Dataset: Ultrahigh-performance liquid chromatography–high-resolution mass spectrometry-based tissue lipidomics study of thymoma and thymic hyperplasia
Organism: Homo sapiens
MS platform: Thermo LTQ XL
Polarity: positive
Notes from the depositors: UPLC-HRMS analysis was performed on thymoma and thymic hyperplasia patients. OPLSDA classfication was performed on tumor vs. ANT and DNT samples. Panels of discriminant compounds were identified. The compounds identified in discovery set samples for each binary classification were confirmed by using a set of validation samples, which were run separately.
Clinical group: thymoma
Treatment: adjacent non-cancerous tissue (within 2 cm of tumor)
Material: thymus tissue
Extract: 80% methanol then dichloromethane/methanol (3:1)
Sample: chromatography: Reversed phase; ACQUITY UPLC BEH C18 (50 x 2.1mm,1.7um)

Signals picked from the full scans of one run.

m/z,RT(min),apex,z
642.602,15.43,1.0e5,1
904.757,15.45,8.2e3,-
671.635,15.47,1.8e4,-
647.556,15.47,1.2e4,1
121.122,15.49,3.1e5,-
132.101,15.49,1.5e5,-
684.612,15.49,4.2e4,1
102.127,15.50,5.1e5,-
846.293,15.50,2.9e5,1
874.321,15.52,1.6e4,1
710.627,15.54,1.2e4,1
102.129,15.54,7.3e3,-
118.086,15.57,1.4e5,-
168.123,15.57,9.0e3,-
980.275,15.59,7.3e3,1
744.652,15.61,8.7e4,1
102.127,15.63,5.5e5,-
121.122,15.63,3.6e5,-
699.594,15.63,1.0e5,1
736.642,15.63,1.3e4,-
103.111,15.64,8.9e4,-
788.672,15.64,9.2e3,1
796.699,15.64,7.7e3,-
196.749,15.64,7.6e3,-
824.730,15.66,8.7e3,-
118.086,15.68,1.4e5,-
762.658,15.68,9.1e3,1
177.033,15.70,1.3e5,-
724.642,15.70,1.2e4,-
102.127,15.71,5.4e5,-
103.111,15.78,8.8e4,-
750.658,15.78,1.6e4,1
960.819,15.78,8.1e3,-
102.127,15.84,5.4e5,-
177.033,15.84,1.2e5,-
888.761,15.84,7.5e3,1
948.339,15.85,2.3e4,1
121.122,15.87,3.9e5,-
920.311,15.87,3.3e5,1
102.258,15.87,1.6e4,-
102.369,15.87,1.2e4,-
102.480,15.87,8.7e3,-
776.673,15.89,9.0e3,1
121.122,15.91,3.7e5,-
102.127,15.92,5.5e5,-
132.101,15.92,1.6e5,-
712.643,15.92,4.5e4,1
1055.294,15.92,8.8e3,1
802.688,15.92,8.7e3,1
1054.294,15.92,7.6e3,-
118.086,15.94,1.5e5,-
177.033,15.94,1.2e5,-
174.160,15.96,1.1e5,-
102.127,15.98,5.5e5,-
738.659,15.98,4.4e4,1
196.753,15.98,7.6e3,-
121.122,15.99,3.7e5,-
177.033,16.01,1.2e5,-
103.111,16.01,9.8e4,-
132.101,16.03,1.5e5,-
764.674,16.03,7.4e4,1
916.793,16.03,1.1e4,-
121.122,16.05,4.0e5,-
918.808,16.05,1.5e4,-
892.793,16.05,1.1e4,1
864.762,16.05,1.0e4,-
102.127,16.06,5.2e5,-
726.657,16.06,1.6e4,1
890.777,16.08,1.3e4,1
102.127,16.10,5.4e5,-
790.689,16.10,4.3e4,1
919.811,16.10,1.0e4,-
944.824,16.10,8.0e3,-
816.704,16.12,1.2e4,1
174.160,16.15,1.2e5,-
752.674,16.15,5.5e4,1
1022.357,16.15,1.1e4,1
121.122,16.17,4.1e5,-
994.328,16.17,1.4e5,1
894.752,16.17,4.1e4,1
922.783,16.17,3.9e4,1
196.749,16.17,7.4e3,-
118.086,16.20,1.5e5,-
102.127,16.22,5.8e5,-
778.690,16.22,9.1e4,1
884.750,16.22,7.3e3,-
896.752,16.24,1.0e4,1
804.705,16.27,4.5e4,1
830.719,16.31,8.7e3,1
740.674,16.33,6.9e4,1
103.111,16.34,1.0e5,-
771.645,16.34,9.2e3,1
766.691,16.36,2.4e5,1
870.735,16.36,8.9e3,-
796.726,16.38,1.3e4,-
196.749,16.38,8.4e3,-
797.659,16.40,1.1e4,1
946.838,16.40,8.6e3,-
102.127,16.41,5.8e5,-
792.707,16.41,3.6e5,1
1068.346,16.41,4.1e4,1
920.824,16.43,8.8e3,-
121.122,16.45,4.5e5,-
896.769,16.45,2.6e5,1
818.722,16.45,2.2e5,1
924.800,16.45,1.3e5,1
848.759,16.45,1.4e4,-
102.127,16.47,5.7e5,-
754.690,16.47,5.7e4,1
870.752,16.47,3.1e4,1
823.674,16.47,8.1e3,1
121.122,16.53,4.9e5,-
780.707,16.53,2.8e5,1
116.143,16.53,6.4e4,-
785.660,16.53,8.4e3,1
118.086,16.55,1.5e5,-
132.101,16.55,1.4e5,-
844.736,16.55,3.6e4,1
810.742,16.55,1.6e4,-
174.160,16.57,1.1e5,-
811.675,16.57,9.5e3,1
806.723,16.59,3.5e5,1
834.753,16.59,2.3e5,-
836.757,16.59,2.0e4,1
952.813,16.59,8.3e3,1
924.779,16.59,7.8e3,1
102.127,16.60,5.4e5,-
132.101,16.60,1.4e5,-
832.737,16.60,1.1e5,1
102.127,16.64,5.6e5,-
1143.364,16.64,3.1e4,1
1142.364,16.64,2.3e4,-
858.751,16.64,1.4e4,-
196.752,16.66,7.6e3,-
768.707,16.67,1.8e5,1
799.675,16.69,1.3e4,1
794.724,16.71,5.9e5,1
102.127,16.71,5.1e5,-
823.757,16.71,1.7e5,-
103.111,16.71,1.2e5,-
898.785,16.72,3.2e5,1
926.815,16.72,1.3e5,1
902.807,16.72,1.5e4,1
859.754,16.72,1.0e4,-
903.736,16.72,8.3e3,-
820.739,16.74,7.1e5,1
872.770,16.74,3.1e5,1
877.721,16.74,7.8e3,1
121.122,16.76,5.7e5,-
102.127,16.76,5.5e5,-
848.769,16.76,4.3e5,1
103.111,16.76,1.2e5,-
825.691,16.76,1.7e4,1
851.706,16.76,1.2e4,1
196.754,16.76,8.7e3,-
846.754,16.78,3.8e5,1
102.127,16.79,5.3e5,-
118.086,16.79,1.4e5,-
102.127,16.81,5.7e5,-
121.122,16.84,4.9e5,-
782.722,16.84,1.9e5,1
118.086,16.84,1.5e5,-
132.101,16.84,1.5e5,-
808.739,16.86,5.4e5,1
102.127,16.88,5.6e5,-
121.122,16.88,5.6e5,-
836.769,16.88,3.4e5,1
862.784,16.88,2.6e5,1
103.111,16.88,1.3e5,-
196.754,16.88,9.1e3,-
834.754,16.89,4.7e5,1
813.692,16.89,1.3e4,1
839.706,16.89,1.2e4,1
860.768,16.91,1.3e5,1
116.143,16.91,6.7e4,-
888.798,16.91,5.1e4,1
886.782,16.91,1.6e4,-
824.749,16.93,8.3e3,-
914.813,16.95,8.6e3,-
121.122,16.96,5.2e5,-
118.086,16.96,1.5e5,-
796.739,16.98,3.6e5,1
887.785,16.98,9.1e3,-
801.690,17.00,8.8e3,-
874.786,17.01,7.6e5,1
900.801,17.01,4.0e5,1
928.830,17.01,1.2e5,1
100.090,17.01,2.0e4,3
853.722,17.01,1.8e4,1
879.737,17.01,1.6e4,1
100.202,17.01,8.9e3,-
848.770,17.03,8.6e5,1
822.755,17.03,7.9e5,1
876.799,17.03,4.8e5,1
850.783,17.03,4.6e5,1
902.815,17.03,3.5e5,1
174.160,17.03,1.0e5,-
102.091,17.03,5.8e4,-
827.707,17.03,2.0e4,1
100.314,17.03,1.7e4,-
869.696,17.03,7.5e3,1
905.752,17.05,8.2e3,1
102.127,17.06,6.0e5,-
196.752,17.06,9.3e3,-
118.086,17.08,1.4e5,-
118.086,17.12,1.4e5,-
102.127,17.13,5.8e5,-
810.754,17.13,3.0e5,1
836.770,17.15,4.5e5,1
864.799,17.15,2.2e5,1
890.814,17.15,9.2e4,1
841.722,17.15,1.0e4,1
824.770,17.17,9.3e5,1
862.785,17.17,2.7e5,1
888.798,17.17,5.0e4,1
196.756,17.17,8.6e3,-
102.127,17.18,5.6e5,-
829.723,17.18,2.3e4,1
916.829,17.18,1.8e4,1
196.751,17.22,9.2e3,-
102.127,17.23,6.1e5,-
914.813,17.23,9.0e3,-
121.122,17.27,6.2e5,-
103.429,17.27,8.8e3,-
876.802,17.29,1.3e6,1
902.817,17.29,6.7e5,1
904.830,17.29,5.6e5,1
930.847,17.29,2.2e5,1
118.086,17.29,1.6e5,-
100.314,17.29,3.6e4,3
100.538,17.29,2.8e4,-
881.753,17.29,2.5e4,1
100.426,17.29,1.9e4,-
897.726,17.29,8.3e3,1
850.786,17.30,9.2e5,1
855.738,17.30,1.8e4,1
907.767,17.30,1.1e4,1
103.111,17.32,1.5e5,-
121.122,17.34,6.0e5,-
102.127,17.37,6.3e5,1
196.752,17.39,9.9e3,-
102.127,17.42,6.5e5,1
864.800,17.42,1.6e5,1
838.785,17.42,1.3e5,1
174.160,17.42,1.2e5,-
890.814,17.42,6.5e4,1
892.830,17.42,6.0e4,1
852.801,17.44,8.4e5,1
918.845,17.44,2.6e4,1
917.832,17.44,1.0e4,-
944.861,17.44,7.9e3,1
882.836,17.46,4.1e4,-
857.753,17.46,2.0e4,1
102.127,17.47,6.4e5,-
834.787,17.47,7.5e3,1
118.086,17.49,1.5e5,-
121.122,17.52,6.4e5,-
102.127,17.54,6.7e5,-
904.833,17.56,6.4e5,1
878.817,17.56,5.0e5,1
932.863,17.56,2.7e5,1
100.538,17.56,3.5e4,-
100.650,17.56,1.9e4,-
909.784,17.56,1.4e4,1
103.653,17.56,1.3e4,-
100.762,17.56,1.2e4,-
958.875,17.56,1.1e4,1
103.111,17.58,1.5e5,-
883.769,17.58,1.0e4,1
196.757,17.58,8.0e3,-
102.127,17.59,6.8e5,-
116.143,17.59,6.9e4,-
196.754,17.59,8.1e3,-
118.086,17.61,1.4e5,-
920.860,17.66,1.6e4,-
102.127,17.70,6.7e5,1
121.122,17.70,5.5e5,-
880.832,17.70,4.2e5,1
118.086,17.70,1.5e5,-
132.101,17.70,1.5e5,-
196.751,17.70,8.0e3,-
885.783,17.71,1.1e4,1
883.839,17.71,8.8e3,-
102.127,17.77,6.8e5,-
121.122,17.78,6.3e5,-
118.086,17.78,1.5e5,-
906.847,17.80,3.1e5,1
934.878,17.80,1.5e5,1
100.762,17.80,1.5e4,-
961.894,17.80,1.1e4,1
911.800,17.80,9.7e3,1
118.086,17.84,1.5e5,-
102.127,17.87,6.7e5,-
121.122,17.87,6.5e5,-
132.101,17.87,1.5e5,-
116.143,17.94,7.8e4,-
